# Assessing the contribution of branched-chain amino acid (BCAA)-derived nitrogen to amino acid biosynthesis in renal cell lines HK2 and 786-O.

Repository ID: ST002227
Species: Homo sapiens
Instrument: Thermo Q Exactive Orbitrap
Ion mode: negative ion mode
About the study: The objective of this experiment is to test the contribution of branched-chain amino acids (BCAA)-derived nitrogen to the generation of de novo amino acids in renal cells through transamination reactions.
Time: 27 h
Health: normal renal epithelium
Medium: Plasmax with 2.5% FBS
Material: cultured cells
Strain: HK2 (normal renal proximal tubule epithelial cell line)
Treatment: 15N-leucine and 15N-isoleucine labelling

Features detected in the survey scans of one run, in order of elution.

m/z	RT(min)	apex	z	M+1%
328.999	8.07	5.1e4	-	-
80.917	8.09	1.4e5	-	-
289.006	8.09	7.5e4	-	-
76.970	8.11	2.3e5	-	-
173.092	8.11	1.2e5	-	-
394.970	8.11	5.0e4	-	-
98.967	8.13	6.8e5	-	-
170.832	8.13	6.0e5	-	-
173.828	8.13	5.3e5	-	-
136.891	8.13	5.0e5	-	-
94.925	8.13	4.3e5	-	-
217.029	8.13	3.9e5	-	-
168.836	8.13	3.3e5	-	-
246.056	8.13	3.2e5	-	-
135.029	8.13	3.2e5	-	-
146.045	8.13	3.0e5	-	-
172.829	8.13	2.9e5	-	-
135.894	8.13	1.6e5	-	-
285.045	8.13	1.1e5	-	-
256.059	8.13	9.4e4	-	-
290.905	8.13	7.2e4	-	-
130.957	8.13	6.6e4	-	-
215.781	8.13	6.6e4	-	-
115.053	8.13	5.4e4	-	-
121.944	8.13	5.3e4	-	-
121.029	8.17	7.4e5	-	-
154.947	8.17	6.7e5	-	-
138.019	8.17	6.5e5	-	-
146.965	8.17	3.9e5	-	-
221.800	8.19	2.4e5	-	-
85.029	8.19	2.3e5	-	-
332.858	8.21	7.2e4	-	-
268.923	8.23	5.8e4	-	-
132.923	8.28	9.5e4	-	-
312.010	8.28	5.7e4	-	-
184.967	8.32	1.6e5	-	-
400.867	8.32	1.2e5	-	-
129.092	8.34	4.7e5	-	-
85.029	8.34	2.0e5	-	-
96.969	8.36	6.6e5	-	-
275.053	8.36	1.9e5	-	-
312.913	8.36	8.4e4	-	-
277.050	8.36	6.5e4	-	-
121.065	8.36	5.1e4	-	-
90.971	8.38	3.6e5	-	-
222.914	8.38	6.2e4	-	-
154.947	8.41	7.9e5	-	-
95.980	8.41	3.8e5	-	-
89.024	8.41	3.2e5	-	-
80.917	8.41	1.8e5	-	-
188.939	8.41	1.6e5	-	-
330.860	8.41	7.6e4	-	-
227.793	8.41	5.4e4	-	-
134.973	8.41	5.3e4	-	-
195.041	8.41	5.1e4	-	-
196.054	8.43	5.4e5	-	-
292.891	8.43	9.2e4	-	-
155.946	8.43	8.0e4	-	-
94.983	8.43	5.0e4	-	-
294.903	8.45	1.5e5	-	-
280.028	8.45	9.0e4	-	-
131.046	8.45	8.2e4	-	-
377.982	8.45	5.1e4	-	-
228.931	8.47	3.6e5	-	-
162.959	8.47	2.4e5	-	-
149.060	8.47	7.1e4	-	-
219.102	8.47	5.0e4	-	-
116.928	8.49	7.0e5	-	-
334.895	8.49	1.7e5	-	-
251.164	8.49	1.7e5	-	-
122.967	8.49	1.2e5	-	-
197.054	8.49	1.2e5	-	-
206.949	8.49	9.3e4	-	-
94.977	8.49	5.3e4	-	-
350.859	8.49	4.9e4	-	-
103.999	8.51	4.2e5	-	-
76.970	8.51	2.6e5	-	-
273.882	8.51	6.8e4	-	-
206.046	8.51	6.4e4	-	-
178.815	8.53	2.7e5	-	-
180.812	8.53	1.3e5	-	-
174.961	8.53	6.4e4	-	-
218.032	8.53	6.1e4	-	-
195.041	8.53	5.7e4	-	-
216.035	8.56	1.5e5	-	-
302.072	8.56	9.3e4	-	-
78.919	8.58	1.5e5	-	-
140.978	8.58	8.8e4	-	-
328.878	8.58	5.6e4	-	-
94.993	8.60	8.0e4	-	-
138.019	8.62	6.5e5	-	-
132.867	8.62	5.4e5	-	-
85.029	8.64	2.0e5	-	-
211.001	8.64	7.7e4	-	-
78.919	8.66	1.6e5	-	-
192.911	8.66	5.8e4	-	-
239.076	8.68	7.1e4	-	-
119.054	8.70	6.3e5	-	-
202.032	8.72	1.1e5	-	-
118.045	8.72	1.0e5	-	-
351.960	8.72	9.3e4	-	-
219.206	8.72	5.6e4	-	-
358.135	8.75	1.4e5	-	-
343.046	8.75	5.1e4	-	-
212.834	8.77	4.6e5	-	-
245.996	8.77	1.7e5	-	-
285.989	8.77	1.5e5	-	-
387.036	8.77	7.4e4	-	-
409.018	8.77	6.8e4	-	-
203.028	8.79	5.7e5	1	6
214.832	8.79	4.9e5	-	-
303.054	8.79	1.3e5	-	-
180.025	8.79	1.2e5	-	-
118.063	8.79	1.2e5	-	-
169.065	8.79	1.0e5	-	-
219.185	8.79	9.2e4	-	-
370.992	8.79	9.1e4	-	-
127.040	8.79	7.3e4	-	-
99.008	8.79	5.6e4	-	-
94.983	8.79	5.5e4	-	-
138.019	8.81	6.8e5	-	-
84.009	8.81	3.8e5	-	-
158.043	8.81	2.8e5	-	-
294.012	8.81	2.1e5	-	-
300.129	8.81	1.9e5	-	-
281.072	8.81	9.7e4	-	-
176.009	8.81	8.3e4	-	-
140.032	8.81	6.0e4	-	-
371.989	8.81	5.7e4	-	-
351.982	8.83	1.3e5	-	-
102.064	8.83	1.3e5	-	-
383.113	8.83	9.7e4	-	-
196.028	8.83	6.6e4	-	-
200.053	8.83	6.0e4	-	-
126.003	8.85	6.8e5	-	-
369.992	8.85	5.0e5	-	-
103.999	8.85	4.7e5	-	-
290.087	8.85	1.2e5	-	-
174.008	8.85	8.8e4	-	-
94.993	8.85	8.8e4	-	-
327.021	8.85	8.4e4	-	-
428.068	8.85	6.6e4	-	-
138.019	8.87	7.6e5	-	-
293.014	8.87	2.4e5	1	31
118.037	8.87	1.1e5	-	-
119.048	8.87	1.1e5	-	-
328.124	8.87	1.0e5	-	-
287.029	8.87	7.6e4	-	-
434.024	8.89	8.4e4	-	-
392.993	8.89	7.4e4	-	-
208.984	8.91	8.3e5	-	-
308.098	8.91	4.2e5	1	15
98.024	8.91	2.4e5	-	-
118.054	8.91	1.4e5	-	-
334.080	8.91	9.0e4	-	-
412.043	8.91	8.1e4	-	-
367.104	8.91	6.0e4	-	-
146.024	8.93	2.4e5	-	-
249.170	8.93	1.1e5	-	-
166.050	8.93	9.3e4	-	-
286.977	8.93	6.0e4	-	-
123.992	8.95	2.5e5	-	-
364.091	8.95	1.0e5	-	-
221.149	8.95	8.6e4	-	-
124.046	8.95	8.3e4	-	-
711.991	8.95	7.7e4	-	-
229.971	8.95	7.3e4	-	-
123.970	8.95	7.2e4	-	-
108.021	8.95	6.8e4	-	-
124.001	8.98	4.8e5	-	-
124.000	8.98	2.3e5	-	-
85.029	8.98	2.2e5	-	-
521.032	8.98	1.6e5	-	-
124.014	8.98	1.3e5	-	-
116.934	8.98	1.1e5	-	-
141.092	8.98	1.1e5	-	-
79.957	9.00	2.6e5	-	-
207.989	9.00	1.9e5	-	-
417.187	9.00	1.9e5	1	31
564.995	9.00	1.7e5	-	-
335.094	9.00	1.3e5	-	-
604.987	9.00	6.8e4	-	-
499.049	9.00	6.7e4	-	-
401.945	9.00	6.1e4	-	-
646.046	9.00	5.3e4	-	-
125.006	9.02	6.7e5	-	-
163.999	9.02	4.9e5	-	-
221.181	9.02	2.0e5	-	-
543.014	9.02	1.7e5	-	-
219.163	9.02	9.2e4	-	-
668.028	9.02	9.0e4	-	-
361.006	9.02	8.0e4	-	-
197.975	9.02	6.6e4	-	-
105.936	9.04	4.3e5	-	-
299.968	9.04	2.9e5	-	-
298.971	9.04	2.6e5	1	19
457.992	9.04	1.2e5	-	-
167.057	9.04	1.1e5	-	-
382.047	9.04	1.1e5	-	-
690.009	9.04	8.1e4	-	-
114.901	9.04	6.5e4	-	-
435.915	9.04	5.8e4	-	-
214.070	9.04	5.5e4	-	-
396.017	9.04	5.4e4	-	-
124.012	9.06	4.9e5	1	13
125.004	9.06	3.1e5	-	-
417.999	9.06	2.5e5	-	-
357.938	9.06	1.2e5	-	-
79.956	9.06	1.2e5	-	-
94.993	9.06	9.4e4	-	-
124.045	9.06	9.3e4	-	-
124.016	9.06	7.6e4	-	-
306.085	9.06	6.4e4	-	-
177.091	9.08	1.0e5	-	-
106.980	9.08	8.6e4	-	-
416.959	9.08	8.5e4	-	-
91.040	9.08	8.3e4	-	-
523.963	9.08	6.9e4	-	-
376.967	9.10	1.9e5	-	-
310.996	9.10	1.8e5	-	-
453.926	9.10	1.1e5	1	33
247.981	9.10	9.8e4	-	-
168.049	9.10	9.1e4	-	-
123.998	9.10	6.7e4	-	-
273.007	9.10	6.7e4	-	-
278.980	9.10	5.9e4	-	-
320.091	9.10	5.7e4	-	-
507.148	9.10	5.7e4	-	-
132.867	9.12	7.0e5	-	-
134.894	9.12	3.1e5	-	-
286.911	9.12	2.6e5	-	-
436.112	9.12	2.2e5	1	13
183.081	9.12	1.0e5	-	-
209.933	9.12	9.1e4	-	-
181.965	9.12	8.4e4	-	-
563.956	9.12	6.8e4	-	-
89.024	9.15	4.7e5	-	-
90.971	9.15	4.7e5	-	-
113.024	9.15	2.8e5	-	-
124.022	9.15	2.2e5	-	-
269.963	9.15	2.0e5	-	-
129.092	9.17	5.3e5	-	-
105.936	9.17	4.1e5	-	-
216.830	9.17	1.8e5	-	-
206.010	9.17	5.2e4	-	-
138.019	9.19	7.1e5	-	-
375.928	9.19	6.4e4	-	-
330.860	9.19	5.0e4	-	-
107.050	9.21	1.6e5	-	-
234.921	9.21	1.3e5	-	-
335.935	9.21	1.1e5	-	-
258.981	9.23	4.2e5	1	8
117.928	9.23	1.0e5	-	-
188.939	9.23	7.8e4	-	-
359.118	9.23	6.9e4	-	-
90.971	9.25	5.3e5	-	-
310.901	9.25	1.8e5	-	-
228.931	9.25	1.4e5	-	-
332.858	9.25	5.6e4	-	-
298.988	9.25	5.4e4	-	-
208.934	9.27	6.1e5	-	-
272.882	9.27	2.8e5	-	-
146.965	9.27	2.6e5	-	-
210.931	9.27	2.3e5	-	-
277.046	9.27	1.2e5	-	-
288.908	9.27	1.1e5	-	-
134.894	9.27	1.0e5	-	-
292.891	9.27	9.9e4	-	-
271.090	9.27	8.7e4	-	-
183.081	9.27	8.6e4	-	-
218.032	9.27	6.8e4	-	-
170.043	9.27	6.5e4	-	-
357.140	9.27	5.1e4	-	-
89.024	9.29	5.5e5	-	-
313.930	9.29	2.4e5	1	20
273.882	9.29	7.5e4	-	-
126.904	9.29	7.5e4	-	-
196.902	9.29	7.1e4	-	-
172.964	9.29	5.0e4	-	-
179.055	9.31	6.4e5	1	9
76.970	9.31	3.8e5	-	-
113.024	9.31	3.7e5	-	-
162.959	9.31	1.6e5	-	-
143.034	9.31	1.5e5	-	-
252.883	9.31	1.2e5	-	-
219.185	9.31	9.0e4	-	-
261.977	9.31	7.0e4	-	-
131.084	9.31	5.1e4	-	-
95.013	9.31	4.9e4	-	-
101.024	9.34	3.3e5	-	-
152.035	9.34	2.6e5	-	-
304.015	9.34	2.6e5	-	-
268.103	9.34	2.4e5	-	-
85.029	9.34	2.1e5	-	-
119.035	9.34	2.1e5	-	-
149.045	9.34	9.7e4	-	-
161.056	9.34	7.3e4	-	-
94.990	9.34	6.0e4	-	-
258.920	9.34	5.6e4	-	-
305.175	9.34	5.5e4	-	-
299.040	9.34	5.0e4	-	-
283.102	9.36	1.5e5	-	-
109.052	9.36	1.4e5	-	-
260.128	9.36	9.2e4	-	-
187.060	9.36	8.9e4	-	-
265.147	9.36	8.0e4	-	-
302.072	9.36	6.3e4	-	-
219.141	9.36	5.3e4	-	-
83.036	9.36	5.3e4	-	-
215.055	9.36	5.1e4	-	-
307.102	9.36	5.0e4	-	-
430.108	9.36	5.0e4	-	-
173.957	9.38	8.0e5	-	-
170.996	9.38	6.8e5	1	5
103.999	9.38	5.9e5	-	-
262.005	9.38	5.4e5	-	-
105.936	9.38	4.1e5	-	-
188.092	9.38	3.5e5	-	-
277.058	9.38	3.5e5	-	-
258.007	9.38	1.5e5	-	-
242.102	9.38	1.4e5	-	-
184.027	9.38	1.0e5	-	-
88.032	9.38	9.3e4	-	-
194.081	9.38	9.0e4	-	-
327.076	9.38	8.8e4	-	-
241.091	9.38	6.0e4	-	-
96.969	9.40	6.5e5	-	-
127.897	9.40	3.3e5	-	-
128.035	9.40	3.0e5	-	-
115.920	9.40	2.5e5	-	-
301.058	9.40	2.0e5	-	-
93.001	9.40	1.6e5	-	-
349.161	9.40	1.3e5	-	-
184.061	9.40	8.0e4	-	-
226.108	9.40	7.8e4	-	-
263.002	9.40	7.2e4	-	-
239.076	9.40	6.2e4	-	-
95.980	9.42	5.8e5	-	-
293.175	9.42	5.4e5	1	21
310.125	9.42	4.9e5	1	12
76.970	9.42	4.3e5	-	-
96.977	9.42	4.2e5	-	-
171.066	9.42	2.4e5	-	-
192.036	9.42	2.1e5	-	-
149.096	9.42	1.3e5	-	-
244.118	9.42	1.2e5	-	-
96.984	9.42	1.1e5	-	-
201.076	9.42	9.4e4	-	-
227.128	9.42	5.5e4	-	-
139.975	9.42	5.1e4	-	-
169.098	9.44	6.8e5	-	-
102.056	9.44	4.6e5	-	-
154.055	9.44	2.0e5	-	-
170.082	9.44	1.3e5	-	-
215.092	9.44	1.2e5	-	-
238.108	9.44	1.0e5	-	-
154.082	9.44	9.0e4	-	-
330.023	9.44	7.6e4	-	-
311.098	9.44	5.9e4	-	-
130.067	9.44	4.9e4	-	-
129.092	9.46	4.8e5	-	-
164.035	9.46	3.2e5	-	-
112.051	9.46	3.1e5	-	-
436.164	9.46	2.5e5	-	-
341.149	9.46	1.5e5	-	-
186.019	9.46	1.4e5	-	-
154.067	9.46	1.4e5	-	-
154.070	9.46	9.2e4	-	-
589.215	9.46	8.9e4	-	-
143.915	9.46	8.8e4	-	-
185.081	9.46	8.6e4	-	-
94.977	9.46	8.4e4	-	-
406.003	9.46	8.0e4	-	-
86.024	9.46	7.7e4	-	-
277.143	9.46	7.1e4	-	-
136.051	9.46	6.0e4	-	-
233.102	9.46	5.5e4	-	-
239.139	9.48	8.9e5	-	-
271.101	9.48	2.9e5	-	-
305.095	9.48	2.2e5	-	-
281.150	9.48	1.6e5	1	12
127.076	9.48	1.4e5	-	-
120.045	9.48	1.2e5	-	-
215.039	9.48	1.2e5	-	-
131.059	9.48	9.4e4	-	-
301.071	9.48	7.5e4	-	-
430.155	9.48	7.4e4	-	-
121.065	9.48	6.1e4	-	-
155.059	9.50	3.4e5	-	-
93.045	9.50	2.3e5	-	-
214.044	9.50	2.2e5	-	-
261.131	9.50	1.2e5	-	-
442.167	9.50	1.2e5	-	-
231.098	9.50	7.2e4	-	-
460.164	9.50	6.4e4	-	-
671.284	9.50	6.1e4	-	-
118.046	9.50	5.7e4	-	-
144.066	9.50	5.3e4	-	-
304.026	9.52	2.4e5	-	-
137.035	9.52	2.2e5	-	-
